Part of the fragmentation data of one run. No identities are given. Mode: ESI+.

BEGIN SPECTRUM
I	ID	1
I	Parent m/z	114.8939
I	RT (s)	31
# mass,relative abundance
72.0806,100
79.0540,99
96.0807,55
114.8925,32
69.0698,32
END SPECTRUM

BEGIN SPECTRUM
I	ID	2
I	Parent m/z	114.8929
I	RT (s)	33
# mass,relative abundance
72.0804,100
79.0539,83
69.0697,41
96.0804,41
74.0598,40
70.0648,26
END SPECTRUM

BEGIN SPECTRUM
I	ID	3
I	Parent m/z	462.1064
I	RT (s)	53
# mass,relative abundance
462.1043,100
112.8956,41
148.8216,12
114.8931,11
148.8135,10
160.1407,6
148.8385,6
302.1542,6
267.9268,5
65.0667,5
148.8639,5
175.7923,5
END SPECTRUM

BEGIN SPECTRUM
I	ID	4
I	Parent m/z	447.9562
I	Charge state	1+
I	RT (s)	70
# mass,relative abundance
389.9962,100
96.9215,8
374.0224,8
112.8954,7
332.6814,4
54.9277,4
301.9297,4
107.9691,4
82.1057,4
62.9689,3
53.9249,3
END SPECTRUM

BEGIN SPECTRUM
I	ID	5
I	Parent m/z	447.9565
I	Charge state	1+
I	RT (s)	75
# mass,relative abundance
389.9962,100
374.0229,12
96.9216,10
112.8952,9
447.9549,4
176.8822,4
209.7757,4
110.8975,4
397.3456,4
52.9515,4
143.8245,4
243.1452,4
98.9109,4
END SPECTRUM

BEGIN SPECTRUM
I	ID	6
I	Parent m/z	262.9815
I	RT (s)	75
# mass,relative abundance
104.9922,100
165.0350,55
END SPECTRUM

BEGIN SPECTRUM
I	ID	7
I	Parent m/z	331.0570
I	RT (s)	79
# mass,relative abundance
136.0614,100
137.0646,88
331.0618,35
137.0584,27
98.9841,17
112.8954,5
69.0334,2
END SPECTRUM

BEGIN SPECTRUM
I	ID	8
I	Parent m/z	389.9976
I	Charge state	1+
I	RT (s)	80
# mass,relative abundance
389.9965,100
112.8954,18
94.0460,7
74.9478,6
END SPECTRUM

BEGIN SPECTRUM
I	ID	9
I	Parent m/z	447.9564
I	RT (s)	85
# mass,relative abundance
389.9964,100
112.8954,31
114.8928,12
96.9218,8
374.0226,7
411.3601,7
369.8034,7
259.8119,6
350.8443,6
56.8924,6
50.0515,6
END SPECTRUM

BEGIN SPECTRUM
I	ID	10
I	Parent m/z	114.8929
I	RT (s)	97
# mass,relative abundance
79.0540,100
72.0806,94
96.0805,73
69.0697,41
97.0838,31
74.0963,31
74.0600,29
65.9282,27
END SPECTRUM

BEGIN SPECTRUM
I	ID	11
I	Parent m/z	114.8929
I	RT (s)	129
# mass,relative abundance
79.0540,100
72.0806,91
96.0805,87
69.0697,36
114.8928,33
59.0093,29
END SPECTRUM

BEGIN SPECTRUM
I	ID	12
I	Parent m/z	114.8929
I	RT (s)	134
# mass,relative abundance
79.0540,100
96.0804,98
72.0805,78
70.0650,61
69.0697,43
73.0644,27
94.8591,27
105.9375,26
END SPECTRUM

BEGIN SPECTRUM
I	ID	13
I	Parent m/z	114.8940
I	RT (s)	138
# mass,relative abundance
79.0540,100
72.0806,89
96.0805,80
69.0697,47
70.0650,31
91.0573,30
74.0599,29
END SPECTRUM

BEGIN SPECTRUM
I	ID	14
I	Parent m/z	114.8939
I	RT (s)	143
# mass,relative abundance
96.0804,100
74.0962,93
79.0540,91
72.0805,72
69.0698,47
91.0573,29
114.8925,28
END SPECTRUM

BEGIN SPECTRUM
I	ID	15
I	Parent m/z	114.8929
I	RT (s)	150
# mass,relative abundance
79.0540,100
72.0806,99
96.0806,64
69.0697,50
97.0646,27
END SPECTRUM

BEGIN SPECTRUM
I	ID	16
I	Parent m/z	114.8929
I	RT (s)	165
# mass,relative abundance
72.0806,100
79.0539,96
96.0806,76
69.0698,49
63.9325,32
87.0426,27
END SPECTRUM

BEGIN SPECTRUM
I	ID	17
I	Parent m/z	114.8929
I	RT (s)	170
# mass,relative abundance
79.0540,100
96.0805,82
72.0808,56
69.0697,44
75.8889,29
END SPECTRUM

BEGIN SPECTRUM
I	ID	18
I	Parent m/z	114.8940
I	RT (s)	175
# mass,relative abundance
96.0805,100
79.0540,92
72.0805,87
69.0697,52
62.0147,32
114.8923,31
76.9548,28
END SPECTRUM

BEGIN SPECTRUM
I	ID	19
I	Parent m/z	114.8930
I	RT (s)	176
# mass,relative abundance
79.0540,100
72.0805,87
96.0806,67
69.0697,25
114.8929,23
END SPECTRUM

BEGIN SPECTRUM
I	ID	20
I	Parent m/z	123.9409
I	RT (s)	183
# mass,relative abundance
83.0600,100
82.0523,51
96.0443,36
80.0492,31
82.9447,30
END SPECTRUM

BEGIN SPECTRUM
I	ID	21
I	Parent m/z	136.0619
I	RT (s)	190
# mass,relative abundance
136.0614,100
119.0348,19
END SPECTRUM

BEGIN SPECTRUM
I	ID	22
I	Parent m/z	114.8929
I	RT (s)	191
# mass,relative abundance
79.0540,100
72.0806,82
96.0806,73
69.0696,34
106.9896,31
97.0649,31
74.0600,29
63.0145,25
END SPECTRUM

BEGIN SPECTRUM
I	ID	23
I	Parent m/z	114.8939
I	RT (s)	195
# mass,relative abundance
79.0540,100
72.0806,63
96.0805,45
END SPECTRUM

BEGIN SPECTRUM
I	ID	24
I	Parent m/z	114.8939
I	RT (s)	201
# mass,relative abundance
79.0539,100
72.0805,77
96.0806,56
69.0697,48
74.0963,41
114.8924,37
86.0960,34
73.0646,31
105.9736,29
63.0798,25
END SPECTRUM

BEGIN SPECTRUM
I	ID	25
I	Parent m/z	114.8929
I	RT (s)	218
# mass,relative abundance
79.0540,100
72.0806,78
96.0806,56
69.0697,44
91.0572,32
END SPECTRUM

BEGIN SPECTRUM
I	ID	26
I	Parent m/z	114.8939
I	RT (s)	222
# mass,relative abundance
72.0807,100
79.0540,80
96.0806,43
69.0697,26
END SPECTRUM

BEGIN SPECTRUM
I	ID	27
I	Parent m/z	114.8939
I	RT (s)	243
# mass,relative abundance
96.0805,100
79.0540,95
72.0805,83
69.0697,62
86.0960,38
79.9845,29
64.0862,26
END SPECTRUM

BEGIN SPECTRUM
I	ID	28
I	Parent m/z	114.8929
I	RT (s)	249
# mass,relative abundance
79.0540,100
72.0806,78
96.0806,65
114.8924,41
69.0698,37
97.0842,26
END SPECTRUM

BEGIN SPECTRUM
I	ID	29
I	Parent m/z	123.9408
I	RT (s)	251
# mass,relative abundance
83.0602,100
82.0525,46
82.9447,35
END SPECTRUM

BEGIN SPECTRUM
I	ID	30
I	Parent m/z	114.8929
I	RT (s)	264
# mass,relative abundance
79.0540,100
72.0806,79
96.0805,77
114.8926,36
69.0697,32
END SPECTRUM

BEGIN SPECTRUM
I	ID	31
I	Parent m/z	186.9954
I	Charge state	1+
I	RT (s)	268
# mass,relative abundance
104.9922,100
112.8953,16
108.9700,7
72.9698,6
END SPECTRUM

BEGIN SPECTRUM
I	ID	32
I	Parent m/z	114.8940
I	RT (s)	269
# mass,relative abundance
79.0540,100
72.0806,83
96.0806,64
69.0698,47
70.0650,26
END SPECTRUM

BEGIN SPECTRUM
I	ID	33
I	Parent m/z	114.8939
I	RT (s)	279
# mass,relative abundance
79.0540,100
72.0806,98
96.0806,90
69.0697,31
114.8933,30
53.0215,29
103.8846,27
END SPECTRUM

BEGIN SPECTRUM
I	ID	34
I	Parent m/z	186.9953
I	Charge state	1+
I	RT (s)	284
# mass,relative abundance
104.9922,100
97.8595,6
149.9678,6
75.0471,5
75.0496,5
END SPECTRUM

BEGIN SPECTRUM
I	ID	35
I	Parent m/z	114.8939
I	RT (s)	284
# mass,relative abundance
79.0540,100
72.0806,97
96.0806,69
106.9924,26
END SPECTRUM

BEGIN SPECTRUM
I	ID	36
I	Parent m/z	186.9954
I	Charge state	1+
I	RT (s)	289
# mass,relative abundance
104.9922,100
76.9346,5
160.8781,5
139.1042,4
END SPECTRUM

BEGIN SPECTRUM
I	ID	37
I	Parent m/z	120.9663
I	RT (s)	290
# mass,relative abundance
102.0912,100
103.0945,19
56.0706,6
END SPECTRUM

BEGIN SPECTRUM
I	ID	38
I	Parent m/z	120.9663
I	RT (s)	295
# mass,relative abundance
102.0912,100
103.0944,14
END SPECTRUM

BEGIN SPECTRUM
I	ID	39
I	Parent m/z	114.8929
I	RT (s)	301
# mass,relative abundance
72.0806,100
79.0540,95
96.0807,79
69.0697,41
97.0646,41
74.0963,32
78.9280,31
69.0035,30
52.9851,30
52.9865,27
102.0201,27
END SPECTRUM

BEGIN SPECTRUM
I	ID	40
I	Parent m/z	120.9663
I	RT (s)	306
# mass,relative abundance
102.0912,100
103.0945,16
91.0812,2
END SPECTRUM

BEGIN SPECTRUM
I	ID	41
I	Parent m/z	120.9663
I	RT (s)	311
# mass,relative abundance
102.0912,100
103.0946,11
59.0651,2
END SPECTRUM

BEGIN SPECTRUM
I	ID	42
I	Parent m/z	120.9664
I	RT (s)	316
# mass,relative abundance
102.0913,100
103.0946,14
END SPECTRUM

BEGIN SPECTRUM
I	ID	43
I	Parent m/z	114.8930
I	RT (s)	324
# mass,relative abundance
79.0541,100
72.0806,95
96.0807,68
69.0697,40
END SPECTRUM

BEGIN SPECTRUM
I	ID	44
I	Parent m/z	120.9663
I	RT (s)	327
# mass,relative abundance
102.0912,100
103.0946,16
END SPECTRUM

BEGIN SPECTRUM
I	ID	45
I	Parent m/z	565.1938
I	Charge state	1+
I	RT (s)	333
# mass,relative abundance
122.0711,100
265.1110,35
144.0475,31
81.0447,2
END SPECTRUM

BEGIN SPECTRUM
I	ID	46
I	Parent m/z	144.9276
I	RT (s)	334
# mass,relative abundance
113.0293,100
126.0370,32
114.0325,23
112.0215,11
127.0404,10
121.9658,5
114.0370,4
99.0260,4
144.9271,3
80.0494,2
85.0104,2
END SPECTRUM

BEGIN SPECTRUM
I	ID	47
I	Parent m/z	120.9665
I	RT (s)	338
# mass,relative abundance
102.0912,100
103.0945,12
END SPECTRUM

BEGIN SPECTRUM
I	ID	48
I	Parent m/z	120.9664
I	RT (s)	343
# mass,relative abundance
102.0912,100
103.0945,13
END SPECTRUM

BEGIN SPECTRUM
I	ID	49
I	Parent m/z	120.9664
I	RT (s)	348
# mass,relative abundance
102.0912,100
103.0945,15
END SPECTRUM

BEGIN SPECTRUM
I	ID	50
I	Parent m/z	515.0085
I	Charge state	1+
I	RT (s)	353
# mass,relative abundance
268.9976,100
104.9922,95
186.9949,84
128.9534,12
144.9271,6
351.0010,3
160.9013,3
END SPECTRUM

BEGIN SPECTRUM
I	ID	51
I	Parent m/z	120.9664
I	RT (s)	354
# mass,relative abundance
102.0912,100
103.0946,14
END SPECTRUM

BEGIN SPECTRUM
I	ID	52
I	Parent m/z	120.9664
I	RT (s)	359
# mass,relative abundance
102.0912,100
103.0945,16
END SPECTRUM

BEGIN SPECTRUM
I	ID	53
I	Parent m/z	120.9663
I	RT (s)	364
# mass,relative abundance
102.0913,100
103.0946,13
END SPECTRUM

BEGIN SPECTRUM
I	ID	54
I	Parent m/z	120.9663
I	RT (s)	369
# mass,relative abundance
102.0912,100
103.0946,14
END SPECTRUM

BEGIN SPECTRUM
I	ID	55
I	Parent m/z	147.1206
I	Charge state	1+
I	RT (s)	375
# mass,relative abundance
147.1205,100
88.0473,75
87.0440,58
END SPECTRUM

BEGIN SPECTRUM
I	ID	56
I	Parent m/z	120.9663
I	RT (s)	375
# mass,relative abundance
102.0912,100
103.0945,14
END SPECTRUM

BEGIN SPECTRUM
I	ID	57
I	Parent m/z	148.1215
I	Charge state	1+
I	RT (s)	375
# mass,relative abundance
89.0482,100
148.1214,63
88.0474,43
87.0438,11
66.9770,5
END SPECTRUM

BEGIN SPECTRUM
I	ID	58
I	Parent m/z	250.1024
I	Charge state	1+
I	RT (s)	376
# mass,relative abundance
109.0259,100
168.0991,33
144.9274,5
113.1447,3
146.8327,3
END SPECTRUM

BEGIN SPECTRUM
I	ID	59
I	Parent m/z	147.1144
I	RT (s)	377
# mass,relative abundance
88.0474,100
87.0440,86
END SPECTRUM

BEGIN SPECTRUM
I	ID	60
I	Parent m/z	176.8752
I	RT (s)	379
# mass,relative abundance
118.0861,100
136.0616,12
176.8745,6
END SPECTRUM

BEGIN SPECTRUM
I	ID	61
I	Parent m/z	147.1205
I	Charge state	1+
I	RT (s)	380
# mass,relative abundance
147.1206,100
88.0474,86
87.0440,70
END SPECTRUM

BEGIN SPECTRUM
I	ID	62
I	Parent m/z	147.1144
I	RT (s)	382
# mass,relative abundance
88.0474,100
87.0440,85
END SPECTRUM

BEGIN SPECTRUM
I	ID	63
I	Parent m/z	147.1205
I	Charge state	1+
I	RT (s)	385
# mass,relative abundance
147.1206,100
88.0474,83
87.0440,69
END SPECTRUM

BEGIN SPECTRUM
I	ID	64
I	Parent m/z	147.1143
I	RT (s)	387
# mass,relative abundance
88.0474,100
87.0440,83
END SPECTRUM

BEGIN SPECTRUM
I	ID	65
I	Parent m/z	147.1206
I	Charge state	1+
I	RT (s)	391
# mass,relative abundance
147.1206,100
88.0474,86
87.0440,70
END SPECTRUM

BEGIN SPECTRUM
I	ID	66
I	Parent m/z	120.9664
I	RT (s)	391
# mass,relative abundance
102.0913,100
103.0945,15
END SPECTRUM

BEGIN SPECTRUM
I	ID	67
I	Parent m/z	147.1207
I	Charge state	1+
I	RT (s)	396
# mass,relative abundance
147.1206,100
88.0473,94
87.0440,73
135.0770,6
54.0647,4
END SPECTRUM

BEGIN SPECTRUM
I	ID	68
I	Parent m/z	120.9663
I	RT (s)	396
# mass,relative abundance
102.0912,100
103.0945,14
END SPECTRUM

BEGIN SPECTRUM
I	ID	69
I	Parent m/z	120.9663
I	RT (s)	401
# mass,relative abundance
102.0912,100
103.0946,16
END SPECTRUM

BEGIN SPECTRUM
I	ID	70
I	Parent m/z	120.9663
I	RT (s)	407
# mass,relative abundance
102.0912,100
103.0945,12
END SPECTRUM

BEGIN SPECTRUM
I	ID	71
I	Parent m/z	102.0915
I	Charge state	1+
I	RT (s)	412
# mass,relative abundance
102.0913,100
87.0677,12
83.3003,5
91.2187,5
90.7744,5
51.4992,5
54.6335,5
56.2680,5
98.6448,5
58.4982,5
58.7664,4
END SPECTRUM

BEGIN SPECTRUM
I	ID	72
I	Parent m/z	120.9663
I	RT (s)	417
# mass,relative abundance
102.0913,100
103.0945,19
END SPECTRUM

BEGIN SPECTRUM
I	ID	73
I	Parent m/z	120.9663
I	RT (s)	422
# mass,relative abundance
102.0912,100
103.0945,12
52.9757,2
77.9614,2
END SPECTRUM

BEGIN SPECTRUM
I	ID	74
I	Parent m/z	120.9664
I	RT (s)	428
# mass,relative abundance
102.0912,100
103.0945,16
92.9499,2
END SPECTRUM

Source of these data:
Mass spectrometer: Thermo Fusion
Method: positive ion mode
Material: metabolite standards
Run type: standard
Study: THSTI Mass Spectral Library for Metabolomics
